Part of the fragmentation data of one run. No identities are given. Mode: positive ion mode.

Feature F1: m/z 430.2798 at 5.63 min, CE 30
"MZ","abundance"
"60.0807","78"
"88.1121","100"
"100.8667","35"
"169.8179","36"

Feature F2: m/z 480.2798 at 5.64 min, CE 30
"MZ","abundance"
"88.1118","100"
"95.0842","42"
"97.0649","60"
"197.2401","41"

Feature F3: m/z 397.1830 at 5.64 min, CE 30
"MZ","abundance"
"123.8802","84"
"147.9610","75"
"163.8179","91"
"212.8502","81"
"397.1825","100"

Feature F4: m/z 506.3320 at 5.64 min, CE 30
"MZ","abundance"
"88.1119","100"
"244.2587","25"
"245.2519","24"
"440.9424","25"

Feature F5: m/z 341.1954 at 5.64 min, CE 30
"MZ","abundance"
"50.7299","99"
"53.8847","94"
"63.7785","96"
"96.4769","100"
"112.5846","93"
"175.5401","98"
"202.2590","100"

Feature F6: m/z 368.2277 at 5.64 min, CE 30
"MZ","abundance"
"76.0364","89"
"212.1095","97"
"239.2408","100"

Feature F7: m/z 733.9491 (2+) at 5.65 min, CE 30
"MZ","abundance"
"166.1584","33"
"184.0734","10"
"202.1078","13"
"216.1227","40"
"298.2016","8"
"367.2602","12"
"467.3121","6"
"499.2997","7"
"508.3539","7"
"533.3306","6"
"715.9603","100"
"716.4642","57"
"716.9699","13"
"733.9551","12"
"768.4697","9"
"850.5477","9"
"982.5832","10"
"1051.6371","6"
"1133.7245","10"
"1134.7230","8"
"1265.7716","24"
"1266.7633","17"

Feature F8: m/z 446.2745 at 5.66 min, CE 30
"MZ","abundance"
"52.5676","20"
"55.9617","24"
"88.1117","100"
"162.4099","22"
"178.3844","23"

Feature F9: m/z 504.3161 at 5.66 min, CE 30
"MZ","abundance"
"59.0602","56"
"79.9611","39"
"88.1123","100"
"99.0438","49"
"109.9591","55"
"174.1028","49"
"268.0217","45"
"302.9084","43"

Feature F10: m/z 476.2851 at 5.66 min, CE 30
"MZ","abundance"
"54.0129","62"
"62.9095","61"
"88.1121","100"
"102.1274","72"
"155.9303","67"
"203.9392","63"
"419.1352","73"

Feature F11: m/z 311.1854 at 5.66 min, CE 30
"MZ","abundance"
"54.9236","78"
"95.0856","100"
"179.6456","79"

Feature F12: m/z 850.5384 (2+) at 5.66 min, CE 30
"MZ","abundance"
"166.1592","8"
"184.0729","88"
"202.1069","33"
"266.2485","12"
"284.1872","11"
"285.1832","12"
"467.3110","5"
"485.2853","11"
"508.3482","9"
"567.3596","8"
"567.8619","8"
"608.9012","5"
"667.4867","10"
"708.9520","5"
"709.4588","10"
"768.4689","7"
"791.4926","9"
"809.5050","42"
"810.0063","27"
"810.5038","7"
"850.5417","100"
"1133.7186","6"

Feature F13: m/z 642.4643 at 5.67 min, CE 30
"MZ","abundance"
"134.1750","14"
"184.0737","27"
"238.2774","12"
"278.8375","16"
"446.2813","14"
"502.3448","40"
"542.3744","66"
"616.1636","13"
"642.4659","100"

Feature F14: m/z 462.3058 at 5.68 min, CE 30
"MZ","abundance"
"59.0604","38"
"88.1120","100"
"99.0441","40"
"146.0833","39"

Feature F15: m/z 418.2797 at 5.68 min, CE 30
"MZ","abundance"
"59.0603","71"
"88.1118","100"
"102.1277","45"
"144.8381","41"
"198.8755","41"
"310.9119","42"
"320.0518","41"

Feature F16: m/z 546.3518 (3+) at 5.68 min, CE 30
"MZ","abundance"
"203.9846","36"
"260.9317","34"
"426.2706","51"
"534.3564","41"
"567.3645","58"
"717.9606","100"
"718.4651","50"
"944.0241","36"
"1266.4457","42"

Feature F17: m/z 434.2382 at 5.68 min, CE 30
"MZ","abundance"
"74.0964","39"
"88.1120","100"
"95.1028","35"
"97.0642","39"
"118.1033","33"
"187.8695","42"
"217.8064","38"
"384.8212","37"

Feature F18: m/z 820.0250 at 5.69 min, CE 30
"MZ","abundance"
"86.0962","4"
"120.0575","1"
"123.1166","7"
"124.9999","2"
"166.1592","5"
"184.0732","100"
"184.1700","3"
"185.0780","2"
"202.1074","6"
"216.1227","7"
"284.1862","2"
"284.6851","1"
"285.1815","4"
"298.2041","1"
"325.7235","1"
"367.2606","2"
"485.2913","1"
"637.4667","2"
"751.5040","1"
"800.5328","2"
"801.0364","2"
"801.5372","4"

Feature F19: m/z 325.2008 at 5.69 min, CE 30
"MZ","abundance"
"82.7543","89"
"83.2804","95"
"127.6659","100"
"138.5947","92"
"221.6888","96"

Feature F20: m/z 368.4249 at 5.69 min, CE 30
"MZ","abundance"
"95.9771","12"
"123.0418","13"
"136.9361","12"
"350.3324","11"
"368.4249","100"

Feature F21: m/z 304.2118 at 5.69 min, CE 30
"MZ","abundance"
"114.0000","100"
"114.9807","98"
"153.8345","91"
"178.1658","99"
"219.0975","90"

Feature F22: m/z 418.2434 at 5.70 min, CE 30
"MZ","abundance"
"59.0602","55"
"87.0446","43"
"88.1120","100"
"102.1271","46"
"147.0263","38"
"169.0875","42"
"225.2709","38"
"268.7649","42"

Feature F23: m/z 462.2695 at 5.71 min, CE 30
"MZ","abundance"
"87.8754","25"
"88.1121","100"
"102.1279","58"
"122.8456","27"
"389.1765","26"

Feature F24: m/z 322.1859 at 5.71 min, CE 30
"MZ","abundance"
"55.0550","100"
"91.5031","85"
"110.4652","76"
"176.8488","94"

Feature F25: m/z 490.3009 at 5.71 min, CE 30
"MZ","abundance"
"81.0696","28"
"88.1119","89"
"99.0440","33"
"120.0578","100"
"122.0545","30"
"123.1167","68"
"202.1079","49"
"203.1107","29"
"216.1234","46"

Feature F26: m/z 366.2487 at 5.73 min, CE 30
"MZ","abundance"
"74.8131","83"
"96.4620","96"
"125.6588","92"
"133.2787","100"
"136.7979","89"

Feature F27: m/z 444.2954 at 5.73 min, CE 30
"MZ","abundance"
"59.0604","45"
"88.1118","100"
"100.8984","37"
"123.0802","46"
"174.8188","38"
"416.6832","38"

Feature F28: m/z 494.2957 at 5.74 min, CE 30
"MZ","abundance"
"55.1968","74"
"59.6494","74"
"74.0964","76"
"93.7898","66"
"102.1273","100"
"103.4202","69"
"109.3259","74"
"178.5939","69"

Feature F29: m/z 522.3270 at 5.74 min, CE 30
"MZ","abundance"
"58.6405","84"
"59.6825","66"
"69.4236","70"
"78.3967","70"
"88.1123","100"
"99.0432","83"
"106.4231","82"
"132.4983","69"
"154.3145","73"
"358.1642","81"

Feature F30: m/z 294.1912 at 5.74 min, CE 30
"MZ","abundance"
"50.6719","95"
"55.8188","70"
"62.9996","86"
"69.1323","78"
"111.5513","88"
"123.9142","100"
"131.3200","81"
"131.6366","75"
"138.5262","80"
"278.1049","92"

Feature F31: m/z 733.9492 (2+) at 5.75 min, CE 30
"MZ","abundance"
"166.1590","35"
"184.0738","16"
"202.1080","13"
"216.1232","29"
"284.1860","9"
"325.7234","16"
"432.7855","11"
"467.3134","13"
"508.3531","13"
"533.3336","14"
"533.8344","9"
"608.9018","27"
"609.4028","10"
"715.9629","100"
"716.4632","86"
"716.9658","12"
"733.9586","13"
"768.4819","9"
"850.5411","10"
"1133.7303","10"
"1265.7695","28"
"1266.7657","25"

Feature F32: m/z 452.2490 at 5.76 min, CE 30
"MZ","abundance"
"52.3302","98"
"92.7493","92"
"103.0134","100"
"440.5298","83"

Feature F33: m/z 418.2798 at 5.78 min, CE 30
"MZ","abundance"
"78.9369","43"
"88.1120","100"
"101.0597","55"
"135.8676","49"
"155.1042","47"

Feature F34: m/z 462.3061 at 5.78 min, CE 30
"MZ","abundance"
"59.0603","39"
"88.1121","100"
"102.1274","35"
"141.0185","30"
"181.1238","29"
"305.9162","31"

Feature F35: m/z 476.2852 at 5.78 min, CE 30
"MZ","abundance"
"59.0603","72"
"74.0967","71"
"88.1120","100"
"94.0369","66"
"102.1280","76"
"166.1531","66"
"310.9458","75"
"322.0677","61"

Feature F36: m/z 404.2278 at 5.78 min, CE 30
"MZ","abundance"
"66.0033","28"
"88.1120","100"
"97.0645","33"
"121.9390","27"

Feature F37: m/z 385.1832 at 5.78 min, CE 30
"MZ","abundance"
"58.0323","58"
"88.1119","83"
"97.0646","100"
"109.0646","97"
"123.0409","96"
"133.9153","62"
"205.1482","55"
"255.1225","66"

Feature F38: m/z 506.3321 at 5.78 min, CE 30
"MZ","abundance"
"59.0603","54"
"76.8819","35"
"88.1120","100"
"88.9874","30"
"93.1300","31"
"97.0643","31"
"239.2008","34"

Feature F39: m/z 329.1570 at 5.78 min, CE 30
"MZ","abundance"
"157.0490","49"
"329.1578","100"

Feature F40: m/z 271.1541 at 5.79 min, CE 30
"MZ","abundance"
"62.3213","100"
"210.0498","100"

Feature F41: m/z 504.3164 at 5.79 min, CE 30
"MZ","abundance"
"54.3240","27"
"59.0605","27"
"88.1121","100"
"241.9381","23"

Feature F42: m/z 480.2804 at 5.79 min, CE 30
"MZ","abundance"
"59.0604","39"
"88.1120","100"
"220.8269","35"
"309.9004","32"

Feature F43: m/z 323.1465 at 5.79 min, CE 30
"MZ","abundance"
"82.0254","42"
"163.4340","37"
"174.4949","45"
"323.1479","100"

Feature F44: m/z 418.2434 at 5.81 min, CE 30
"MZ","abundance"
"56.0606","51"
"88.1121","100"
"97.0649","52"
"102.1277","50"
"119.1151","41"
"322.8461","41"

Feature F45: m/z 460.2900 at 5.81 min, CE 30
"MZ","abundance"
"50.0358","41"
"88.1121","100"
"119.0857","100"
"123.0816","44"
"135.0801","68"
"321.0343","55"

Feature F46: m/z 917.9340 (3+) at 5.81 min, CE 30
"MZ","abundance"
"202.1075","11"
"284.1850","7"
"285.1810","9"
"385.2708","9"
"485.2896","6"
"617.9099","11"
"618.4125","9"
"668.4363","5"
"750.5233","5"
"759.4984","10"
"760.5043","6"
"817.5372","10"
"850.5402","5"
"884.5668","5"
"906.5552","5"
"917.9387","100"
"1151.7292","13"
"1152.7390","6"
"1284.3065","7"
"1284.8152","11"
"1285.8390","7"
"1434.9023","7"

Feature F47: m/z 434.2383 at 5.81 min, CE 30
"MZ","abundance"
"59.0604","52"
"74.0964","70"
"88.1120","100"
"99.0442","41"
"102.1276","38"
"179.9305","46"
"207.9535","46"
"279.7705","47"

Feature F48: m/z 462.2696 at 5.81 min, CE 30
"MZ","abundance"
"88.1122","100"
"102.1276","52"
"113.0602","39"
"309.0683","34"
"425.3707","43"

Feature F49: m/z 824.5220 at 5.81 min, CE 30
"MZ","abundance"
"124.9997","2"
"184.0731","100"
"185.0763","3"

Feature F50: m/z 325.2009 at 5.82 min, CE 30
"MZ","abundance"
"121.9531","89"
"156.9165","95"
"213.9983","100"

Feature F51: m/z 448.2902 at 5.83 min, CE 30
"MZ","abundance"
"59.0604","19"
"66.8590","15"
"86.3616","15"
"88.1117","100"
"108.7491","15"
"119.8483","16"
"168.7155","16"

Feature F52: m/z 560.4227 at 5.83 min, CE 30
"MZ","abundance"
"88.1119","100"
"135.0787","3"
"180.1457","2"
"204.0036","3"
"301.7855","3"

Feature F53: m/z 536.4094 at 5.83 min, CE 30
"MZ","abundance"
"88.1128","6"
"88.8723","5"
"89.9001","4"
"104.0624","5"
"319.8274","5"
"396.2921","14"
"436.3199","39"
"447.0701","5"
"470.9367","5"
"536.4097","100"

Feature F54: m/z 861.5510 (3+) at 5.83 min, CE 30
"MZ","abundance"
"184.0732","46"
"202.1078","17"
"216.1228","40"
"285.1811","12"
"326.2245","7"
"367.2594","8"
"485.2852","12"
"499.2969","6"
"567.3569","8"
"568.3670","10"
"617.9066","11"
"678.4807","8"
"723.1459","8"
"768.4661","11"
"789.8395","7"
"861.5516","100"
"868.5585","8"
"1142.7305","9"
"1143.2078","10"
"1143.7413","8"
"1200.2434","8"
"2102.2092","7"

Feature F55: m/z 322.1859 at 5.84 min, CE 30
"MZ","abundance"
"55.7860","99"
"89.8193","100"
"200.8768","90"

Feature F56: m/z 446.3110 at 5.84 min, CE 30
"MZ","abundance"
"59.0605","21"
"59.0831","18"
"88.1118","100"
"102.1275","44"

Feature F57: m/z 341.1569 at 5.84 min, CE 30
"MZ","abundance"
"63.1621","47"
"81.8151","43"
"138.0969","41"
"200.3996","40"
"341.1546","100"

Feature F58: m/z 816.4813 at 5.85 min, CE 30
"MZ","abundance"
"86.0964","4"
"91.0541","2"
"93.0689","1"
"95.0851","2"
"105.0695","2"
"109.1009","1"
"117.0698","2"
"119.0855","2"
"121.1013","1"
"124.9998","2"
"129.0702","1"
"131.0857","2"
"145.1012","2"
"159.1171","2"
"173.1327","1"
"184.0732","100"
"185.0761","1"
"201.1638","3"
"267.2093","1"
"359.2567","3"
"643.4716","3"
"728.4894","2"

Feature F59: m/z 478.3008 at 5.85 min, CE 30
"MZ","abundance"
"59.0606","8"
"74.0965","6"
"88.1119","100"
"97.0647","9"

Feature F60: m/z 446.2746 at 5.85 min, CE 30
"MZ","abundance"
"88.1119","100"
"98.1272","22"
"123.1174","30"
"157.9055","18"
"219.8042","18"
"261.7378","18"

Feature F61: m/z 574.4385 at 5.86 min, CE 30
"MZ","abundance"
"75.5266","4"
"79.5652","5"
"81.5756","4"
"88.1119","6"
"102.1274","100"
"109.0641","5"
"151.2235","5"
"191.4937","5"

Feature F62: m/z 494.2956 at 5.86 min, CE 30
"MZ","abundance"
"99.0444","61"
"101.0599","100"
"140.1424","56"
"231.7406","75"
"327.8977","63"
"395.1088","71"

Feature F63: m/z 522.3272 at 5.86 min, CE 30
"MZ","abundance"
"59.0605","71"
"76.9648","62"
"88.1115","89"
"97.0646","100"
"103.0947","58"
"118.0323","61"
"122.9026","56"
"450.6621","57"

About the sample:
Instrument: Thermo Orbitrap ID-X Tribrid
Sample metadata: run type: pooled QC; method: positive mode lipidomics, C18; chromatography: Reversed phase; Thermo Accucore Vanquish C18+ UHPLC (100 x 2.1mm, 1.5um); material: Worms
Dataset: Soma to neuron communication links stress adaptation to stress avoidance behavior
